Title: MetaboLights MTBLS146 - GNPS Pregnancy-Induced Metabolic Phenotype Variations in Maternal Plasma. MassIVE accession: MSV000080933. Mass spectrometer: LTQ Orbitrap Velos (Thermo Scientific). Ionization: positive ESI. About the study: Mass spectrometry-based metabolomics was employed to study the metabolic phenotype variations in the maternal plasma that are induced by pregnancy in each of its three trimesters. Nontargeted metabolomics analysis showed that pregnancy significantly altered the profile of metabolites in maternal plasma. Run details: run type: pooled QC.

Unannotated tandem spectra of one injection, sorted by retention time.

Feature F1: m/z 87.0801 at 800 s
No.;mass/charge;Abundance %
1;55.011;100
2;57.103;12
3;69.019;14

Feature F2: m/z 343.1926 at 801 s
No.;mass/charge;Abundance %
1;240.285;11
2;255.162;14
3;269.213;8
4;283.220;12
5;287.287;9
6;299.229;8
7;311.297;100
8;315.321;7
9;325.301;32
10;326.330;10

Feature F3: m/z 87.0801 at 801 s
No.;mass/charge;Abundance %
1;55.006;100
2;57.051;13

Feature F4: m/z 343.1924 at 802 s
No.;mass/charge;Abundance %
1;240.240;15
2;241.174;8
3;255.242;12
4;269.183;11
5;299.210;11
6;300.300;10
7;301.312;10
8;311.333;100
9;315.290;9
10;325.290;32

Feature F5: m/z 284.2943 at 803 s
No.;mass/charge;Abundance %
1;88.126;100
2;116.142;67
3;130.138;28
4;144.149;26
5;158.172;22
6;172.215;28
7;186.191;33
8;200.201;37
9;214.272;35
10;228.281;24

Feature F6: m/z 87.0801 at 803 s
No.;mass/charge;Abundance %
1;55.041;100
2;57.061;10
3;69.118;18

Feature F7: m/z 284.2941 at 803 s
No.;mass/charge;Abundance %
1;88.103;86
2;102.110;100
3;116.126;55
4;130.123;22
5;144.123;22
6;172.139;24
7;186.199;30
8;200.182;27
9;214.214;31
10;228.248;23

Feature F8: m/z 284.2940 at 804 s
No.;mass/charge;Abundance %
1;88.114;86
2;102.125;100
3;116.144;58
4;130.130;26
5;144.167;28
6;158.118;21
7;172.187;26
8;186.160;28
9;214.225;27
10;242.304;15

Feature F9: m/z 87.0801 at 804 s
No.;mass/charge;Abundance %
1;55.043;100
2;57.018;12
3;69.079;18

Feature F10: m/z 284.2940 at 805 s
No.;mass/charge;Abundance %
1;88.088;79
2;102.134;100
3;116.119;49
4;130.145;23
5;158.162;17
6;172.182;23
7;186.181;31
8;200.145;35
9;214.214;29
10;228.269;20

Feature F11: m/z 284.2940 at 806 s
No.;mass/charge;Abundance %
1;88.110;88
2;102.136;100
3;116.149;47
4;130.127;30
5;158.115;18
6;172.169;25
7;186.195;26
8;200.192;27
9;214.250;28
10;228.268;20

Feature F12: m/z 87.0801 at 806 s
No.;mass/charge;Abundance %
1;55.055;100
2;57.090;13
3;69.096;18

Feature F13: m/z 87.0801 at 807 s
No.;mass/charge;Abundance %
1;55.053;100
2;56.994;10
3;69.094;17

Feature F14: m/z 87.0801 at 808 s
No.;mass/charge;Abundance %
1;55.029;100
2;57.053;11
3;69.085;16

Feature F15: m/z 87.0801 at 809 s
No.;mass/charge;Abundance %
1;55.047;100
2;57.025;12
3;69.063;23

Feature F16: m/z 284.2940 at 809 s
No.;mass/charge;Abundance %
1;88.108;88
2;102.124;100
3;116.131;54
4;144.121;16
5;172.161;24
6;186.170;27
7;200.229;31
8;214.240;36
9;228.227;28
10;242.298;15

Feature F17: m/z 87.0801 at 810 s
No.;mass/charge;Abundance %
1;55.038;100
2;56.992;14
3;69.063;18

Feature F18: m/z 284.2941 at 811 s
No.;mass/charge;Abundance %
1;88.104;71
2;102.127;100
3;116.141;41
4;144.151;19
5;158.155;17
6;172.176;23
7;186.208;24
8;200.192;31
9;214.239;33
10;242.269;16

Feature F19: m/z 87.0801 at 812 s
No.;mass/charge;Abundance %
1;54.994;100
2;57.068;12
3;69.057;23

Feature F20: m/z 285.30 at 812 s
No.;mass/charge;Abundance %
1;100.116;32
2;130.172;90
3;135.180;34
4;144.163;72
5;158.208;67
6;172.214;74
7;186.236;95
8;200.194;89
9;214.252;100
10;228.275;77

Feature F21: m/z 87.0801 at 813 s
No.;mass/charge;Abundance %
1;55.045;100
2;57.036;11
3;69.072;23

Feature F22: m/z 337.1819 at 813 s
No.;mass/charge;Abundance %
1;169.023;16
2;223.110;14
3;237.103;83
4;239.107;26
5;251.115;35
6;265.157;20
7;283.188;14
8;331.233;100
9;332.227;15
10;333.233;97

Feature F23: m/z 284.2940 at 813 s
No.;mass/charge;Abundance %
1;88.094;87
2;102.122;100
3;116.121;48
4;130.115;21
5;144.136;16
6;158.120;17
7;186.191;27
8;200.204;34
9;214.259;29
10;228.244;23

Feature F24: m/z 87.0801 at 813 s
No.;mass/charge;Abundance %
1;55.040;100
2;57.064;10
3;69.100;27

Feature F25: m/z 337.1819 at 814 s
No.;mass/charge;Abundance %
1;169.066;17
2;237.172;84
3;239.154;27
4;251.186;34
5;265.184;17
6;283.225;16
7;285.267;13
8;331.283;96
9;333.299;100
10;334.277;13

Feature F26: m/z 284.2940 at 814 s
No.;mass/charge;Abundance %
1;88.123;100
2;116.141;58
3;130.131;28
4;144.118;24
5;158.186;25
6;172.198;26
7;186.203;31
8;200.192;41
9;214.247;39
10;228.284;26

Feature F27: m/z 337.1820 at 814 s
No.;mass/charge;Abundance %
1;169.027;16
2;237.132;86
3;239.108;28
4;251.142;35
5;265.158;20
6;283.184;15
7;285.225;14
8;331.235;100
9;332.242;15
10;333.229;100

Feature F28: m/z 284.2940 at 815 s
No.;mass/charge;Abundance %
1;102.139;100
2;121.142;10
3;130.137;28
4;135.178;10
5;144.180;20
6;163.201;5
7;172.211;26
8;186.213;32
9;200.203;29
10;214.255;27

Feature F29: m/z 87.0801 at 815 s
No.;mass/charge;Abundance %
1;55.047;100
2;57.086;15
3;69.087;27

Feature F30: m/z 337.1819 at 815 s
No.;mass/charge;Abundance %
1;169.056;17
2;237.133;80
3;239.146;27
4;251.148;36
5;265.178;18
6;283.215;15
7;329.236;15
8;331.273;100
9;332.263;15
10;333.264;95

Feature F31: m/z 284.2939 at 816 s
No.;mass/charge;Abundance %
1;88.112;83
2;102.096;100
3;116.141;54
4;130.140;22
5;144.154;22
6;158.150;19
7;186.177;28
8;200.204;26
9;214.231;31
10;228.240;19

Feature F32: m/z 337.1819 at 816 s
No.;mass/charge;Abundance %
1;169.055;18
2;237.157;82
3;239.164;27
4;251.187;38
5;265.192;20
6;283.224;15
7;285.284;14
8;331.268;99
9;332.244;15
10;333.278;100

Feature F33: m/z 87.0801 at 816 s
No.;mass/charge;Abundance %
1;55.077;100
2;57.037;14
3;69.079;28

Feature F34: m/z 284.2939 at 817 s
No.;mass/charge;Abundance %
1;88.099;80
2;102.138;100
3;116.149;48
4;130.167;27
5;144.174;17
6;158.192;18
7;172.195;26
8;214.257;29
9;228.255;24
10;266.315;9

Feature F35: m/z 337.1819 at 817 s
No.;mass/charge;Abundance %
1;169.067;16
2;237.147;83
3;239.140;28
4;251.166;35
5;265.184;19
6;283.209;15
7;329.250;15
8;331.282;100
9;332.292;15
10;333.270;96

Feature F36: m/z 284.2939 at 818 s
No.;mass/charge;Abundance %
1;107.132;15
2;116.146;100
3;130.164;43
4;135.169;19
5;144.153;38
6;158.164;41
7;186.200;49
8;200.214;55
9;214.262;61
10;228.278;42

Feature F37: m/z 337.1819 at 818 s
No.;mass/charge;Abundance %
1;169.042;16
2;223.119;15
3;237.116;81
4;239.129;30
5;251.170;37
6;265.193;20
7;283.193;15
8;285.223;15
9;331.258;100
10;333.263;98

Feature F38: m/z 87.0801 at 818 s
No.;mass/charge;Abundance %
1;55.050;100
2;69.086;26

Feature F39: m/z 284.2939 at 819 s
No.;mass/charge;Abundance %
1;88.114;100
2;97.124;21
3;116.129;65
4;130.124;27
5;144.121;21
6;158.175;26
7;172.185;27
8;186.205;31
9;200.202;36
10;228.269;27

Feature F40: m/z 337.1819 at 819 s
No.;mass/charge;Abundance %
1;169.047;15
2;237.151;81
3;239.137;27
4;251.162;37
5;265.185;18
6;283.211;15
7;285.218;13
8;331.263;93
9;332.274;15
10;333.283;100

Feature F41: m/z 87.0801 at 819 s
No.;mass/charge;Abundance %
1;55.042;100
2;57.058;12
3;69.057;29

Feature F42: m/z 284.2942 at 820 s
No.;mass/charge;Abundance %
1;88.111;85
2;102.113;100
3;116.136;53
4;130.118;26
5;144.146;22
6;158.162;21
7;172.167;19
8;186.167;29
9;200.222;29
10;214.265;29

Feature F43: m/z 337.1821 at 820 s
No.;mass/charge;Abundance %
1;169.025;16
2;223.099;15
3;237.115;82
4;239.111;28
5;251.124;35
6;265.178;20
7;283.167;14
8;331.224;98
9;332.262;15
10;333.247;100

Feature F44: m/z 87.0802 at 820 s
No.;mass/charge;Abundance %
1;55.040;100
2;57.105;15
3;69.055;34

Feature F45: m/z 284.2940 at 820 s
No.;mass/charge;Abundance %
1;88.065;100
2;116.126;71
3;130.136;38
4;144.157;29
5;158.191;29
6;172.166;33
7;186.220;34
8;200.183;32
9;214.236;36
10;228.243;25

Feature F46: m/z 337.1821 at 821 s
No.;mass/charge;Abundance %
1;169.057;16
2;223.117;15
3;237.150;89
4;239.161;27
5;251.173;35
6;265.177;19
7;283.245;16
8;329.250;16
9;331.310;100
10;333.272;94

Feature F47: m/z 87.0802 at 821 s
No.;mass/charge;Abundance %
1;55.014;100
2;56.992;10
3;69.079;37

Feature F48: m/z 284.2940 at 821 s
No.;mass/charge;Abundance %
1;88.118;87
2;102.141;100
3;130.136;23
4;144.156;20
5;158.168;19
6;172.185;25
7;186.154;28
8;200.210;28
9;214.243;27
10;228.241;24

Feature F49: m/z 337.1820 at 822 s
No.;mass/charge;Abundance %
1;169.054;17
2;237.133;83
3;239.152;28
4;251.186;34
5;265.183;19
6;283.221;15
7;329.244;13
8;331.258;100
9;332.248;15
10;333.268;94

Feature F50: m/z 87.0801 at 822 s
No.;mass/charge;Abundance %
1;55.025;100
2;57.042;13
3;69.062;31

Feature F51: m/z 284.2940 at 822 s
No.;mass/charge;Abundance %
1;88.107;100
2;116.138;56
3;130.167;27
4;144.148;20
5;158.147;23
6;172.187;29
7;186.184;32
8;200.186;33
9;214.236;33
10;228.252;28

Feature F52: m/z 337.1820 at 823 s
No.;mass/charge;Abundance %
1;169.050;15
2;223.107;13
3;237.114;80
4;239.139;26
5;251.155;35
6;265.157;20
7;283.172;14
8;329.245;14
9;331.232;100
10;333.257;91

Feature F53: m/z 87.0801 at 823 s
No.;mass/charge;Abundance %
1;55.038;100
2;57.030;13

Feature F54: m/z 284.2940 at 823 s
No.;mass/charge;Abundance %
1;88.117;85
2;102.129;100
3;116.132;56
4;130.144;30
5;144.117;21
6;172.158;27
7;186.170;33
8;200.187;30
9;214.232;31
10;228.260;21

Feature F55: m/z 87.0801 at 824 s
No.;mass/charge;Abundance %
1;55.038;100
2;57.078;11
3;69.091;35

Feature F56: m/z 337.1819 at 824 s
No.;mass/charge;Abundance %
1;169.037;16
2;223.066;14
3;237.116;77
4;239.113;27
5;251.117;34
6;265.147;19
7;283.164;15
8;331.223;100
9;332.219;14
10;333.234;91

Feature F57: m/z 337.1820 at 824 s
No.;mass/charge;Abundance %
1;169.021;16
2;237.108;81
3;239.131;28
4;251.153;36
5;265.150;18
6;283.187;14
7;285.219;13
8;331.250;100
9;332.263;13
10;333.249;91

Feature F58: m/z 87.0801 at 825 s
No.;mass/charge;Abundance %
1;55.021;100
2;57.120;12
3;69.047;38

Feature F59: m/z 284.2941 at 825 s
No.;mass/charge;Abundance %
1;88.111;94
2;102.142;100
3;116.120;57
4;130.128;32
5;144.177;21
6;172.199;29
7;186.186;29
8;200.210;31
9;214.221;33
10;228.270;21

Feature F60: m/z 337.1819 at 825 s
No.;mass/charge;Abundance %
1;169.083;18
2;237.138;83
3;239.164;29
4;251.181;37
5;265.172;20
6;283.217;15
7;329.245;15
8;331.288;100
9;332.262;16
10;333.281;94

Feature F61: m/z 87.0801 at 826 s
No.;mass/charge;Abundance %
1;55.031;100
2;57.027;11
3;69.047;36

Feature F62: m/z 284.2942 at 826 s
No.;mass/charge;Abundance %
1;88.126;92
2;102.131;100
3;116.147;46
4;130.152;27
5;144.181;23
6;172.201;24
7;186.211;27
8;200.207;32
9;214.257;29
10;228.282;23

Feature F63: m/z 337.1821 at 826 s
No.;mass/charge;Abundance %
1;169.059;15
2;223.145;14
3;237.144;77
4;239.141;25
5;251.166;33
6;265.188;18
7;283.201;14
8;285.232;15
9;331.263;100
10;333.260;93

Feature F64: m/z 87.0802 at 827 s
No.;mass/charge;Abundance %
1;55.058;100
2;57.095;12
3;69.084;42

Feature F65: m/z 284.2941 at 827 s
No.;mass/charge;Abundance %
1;130.171;80
2;135.148;33
3;144.164;62
4;158.146;56
5;172.193;93
6;186.193;100
7;200.159;92
8;214.215;80
9;242.291;51
10;266.295;43

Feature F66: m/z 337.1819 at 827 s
No.;mass/charge;Abundance %
1;169.041;14
2;237.118;78
3;239.121;28
4;251.120;37
5;265.145;19
6;283.180;15
7;285.190;14
8;331.218;100
9;332.231;14
10;333.232;89

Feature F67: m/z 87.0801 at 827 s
No.;mass/charge;Abundance %
1;55.018;100
2;57.043;11
3;69.077;38

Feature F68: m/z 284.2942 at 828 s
No.;mass/charge;Abundance %
1;88.106;86
2;102.128;100
3;116.141;46
4;130.141;25
5;144.165;16
6;158.154;20
7;172.178;22
8;186.187;25
9;200.209;30
10;214.247;29

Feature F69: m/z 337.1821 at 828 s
No.;mass/charge;Abundance %
1;169.029;17
2;223.098;14
3;237.131;79
4;239.112;29
5;251.135;35
6;265.182;18
7;283.205;15
8;331.223;100
9;332.260;14
10;333.242;91

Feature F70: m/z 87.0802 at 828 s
No.;mass/charge;Abundance %
1;55.052;100
2;57.061;11
3;69.076;38

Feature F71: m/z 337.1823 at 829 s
No.;mass/charge;Abundance %
1;169.064;16
2;237.096;80
3;239.139;27
4;251.147;35
5;265.161;20
6;279.168;14
7;283.191;16
8;329.229;13
9;331.222;100
10;333.214;91

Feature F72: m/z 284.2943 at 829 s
No.;mass/charge;Abundance %
1;88.109;89
2;102.106;100
3;116.090;53
4;130.116;25
5;158.138;22
6;172.169;25
7;186.187;34
8;200.144;30
9;214.224;31
10;228.259;23

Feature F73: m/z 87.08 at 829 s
No.;mass/charge;Abundance %
1;55.058;100
2;57.063;11
3;69.101;43

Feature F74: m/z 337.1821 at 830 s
No.;mass/charge;Abundance %
1;169.051;17
2;237.122;84
3;239.167;28
4;251.169;38
5;265.155;20
6;283.204;16
7;285.235;14
8;329.248;15
9;331.261;100
10;333.267;92

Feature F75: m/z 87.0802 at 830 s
No.;mass/charge;Abundance %
1;55.043;100
2;57.143;13
3;69.082;45

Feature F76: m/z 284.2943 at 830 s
No.;mass/charge;Abundance %
1;100.140;19
2;116.150;100
3;130.163;50
4;135.166;20
5;144.179;36
6;186.226;59
7;200.212;58
8;214.251;62
9;228.287;48
10;242.306;29

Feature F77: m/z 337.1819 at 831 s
No.;mass/charge;Abundance %
1;169.054;17
2;237.139;84
3;239.147;27
4;251.149;36
5;265.176;21
6;283.219;16
7;285.233;14
8;329.259;14
9;331.269;100
10;333.260;95

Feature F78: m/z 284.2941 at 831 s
No.;mass/charge;Abundance %
1;88.104;81
2;102.120;100
3;116.108;51
4;130.135;28
5;172.174;25
6;186.155;31
7;200.191;31
8;214.198;27
9;228.242;22
10;266.313;21

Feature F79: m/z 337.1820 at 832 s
No.;mass/charge;Abundance %
1;169.055;17
2;237.119;84
3;239.146;26
4;251.164;37
5;265.138;18
6;283.192;15
7;285.225;15
8;331.255;100
9;332.252;15
10;333.263;95

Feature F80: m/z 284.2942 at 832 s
No.;mass/charge;Abundance %
1;88.117;91
2;102.119;100
3;116.144;52
4;130.171;32
5;144.165;20
6;158.193;18
7;172.185;26
8;186.205;34
9;200.183;30
10;214.253;32

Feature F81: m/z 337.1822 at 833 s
No.;mass/charge;Abundance %
1;169.053;16
2;223.114;14
3;237.153;89
4;239.153;27
5;251.173;37
6;265.195;21
7;285.245;16
8;331.289;100
9;332.278;14
10;333.276;93

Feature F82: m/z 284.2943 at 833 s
No.;mass/charge;Abundance %
1;88.103;86
2;102.133;100
3;116.132;56
4;130.134;27
5;144.164;20
6;158.165;22
7;172.206;24
8;186.178;34
9;214.235;27
10;228.277;25

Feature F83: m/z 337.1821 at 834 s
No.;mass/charge;Abundance %
1;169.090;17
2;237.178;80
3;239.187;28
4;251.201;37
5;265.236;20
6;285.261;14
7;329.261;14
8;331.293;100
9;332.304;16
10;333.292;90

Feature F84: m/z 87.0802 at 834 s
No.;mass/charge;Abundance %
1;55.046;100
2;57.062;11
3;69.097;51

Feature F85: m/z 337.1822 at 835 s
No.;mass/charge;Abundance %
1;169.082;16
2;237.168;82
3;239.175;28
4;251.179;35
5;265.196;18
6;283.239;15
7;285.249;14
8;331.280;100
9;332.307;14
10;333.291;91

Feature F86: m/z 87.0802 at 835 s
No.;mass/charge;Abundance %
1;55.073;100
2;69.083;49

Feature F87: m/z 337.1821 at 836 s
No.;mass/charge;Abundance %
1;169.027;15
2;237.108;83
3;239.133;27
4;251.137;37
5;265.150;19
6;279.184;15
7;283.204;16
8;285.203;15
9;331.250;100
10;333.232;87

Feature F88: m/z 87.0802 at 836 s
No.;mass/charge;Abundance %
1;55.037;100
2;57.016;14
3;69.063;53

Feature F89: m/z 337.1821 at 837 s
No.;mass/charge;Abundance %
1;169.074;17
2;223.136;14
3;237.128;84
4;239.160;27
5;251.179;35
6;265.175;19
7;279.203;14
8;283.225;15
9;331.267;100
10;333.267;90

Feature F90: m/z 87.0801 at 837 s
No.;mass/charge;Abundance %
1;55.009;100
2;57.114;11
3;69.070;52

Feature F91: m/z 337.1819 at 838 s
No.;mass/charge;Abundance %
1;169.081;17
2;237.154;78
3;239.154;27
4;251.171;34
5;265.201;18
6;283.207;14
7;329.244;14
8;331.262;100
9;332.236;14
10;333.271;81

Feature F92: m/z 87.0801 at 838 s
No.;mass/charge;Abundance %
1;55.057;100
2;57.023;10
3;69.047;51

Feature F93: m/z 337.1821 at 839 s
No.;mass/charge;Abundance %
1;169.068;17
2;237.150;80
3;239.147;28
4;251.189;37
5;265.210;20
6;283.223;15
7;285.235;14
8;329.246;15
9;331.249;100
10;333.255;90

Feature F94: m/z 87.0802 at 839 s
No.;mass/charge;Abundance %
1;55.019;100
2;57.065;13
3;69.065;49

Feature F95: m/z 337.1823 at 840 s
No.;mass/charge;Abundance %
1;169.056;16
2;237.151;81
3;239.145;27
4;251.175;35
5;265.193;17
6;283.232;14
7;329.266;14
8;331.265;100
9;332.244;14
10;333.270;90

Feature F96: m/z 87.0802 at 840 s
No.;mass/charge;Abundance %
1;55.033;100
2;57.143;13
3;69.088;50

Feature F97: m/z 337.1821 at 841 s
No.;mass/charge;Abundance %
1;169.032;15
2;237.127;83
3;239.139;28
4;251.120;35
5;265.142;19
6;283.187;15
7;329.210;15
8;331.222;100
9;332.215;15
10;333.213;85

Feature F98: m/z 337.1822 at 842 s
No.;mass/charge;Abundance %
1;169.067;17
2;223.097;14
3;237.124;84
4;239.112;28
5;251.131;37
6;265.169;20
7;283.204;15
8;329.247;14
9;331.209;100
10;333.239;87

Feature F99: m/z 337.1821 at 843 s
No.;mass/charge;Abundance %
1;169.046;15
2;223.072;15
3;237.111;85
4;239.112;28
5;251.146;38
6;265.152;21
7;283.181;15
8;331.230;100
9;332.256;14
10;333.222;89

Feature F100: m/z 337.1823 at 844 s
No.;mass/charge;Abundance %
1;169.027;16
2;237.113;80
3;239.122;27
4;251.114;38
5;265.144;19
6;283.170;16
7;329.226;15
8;331.212;100
9;332.214;15
10;333.236;84
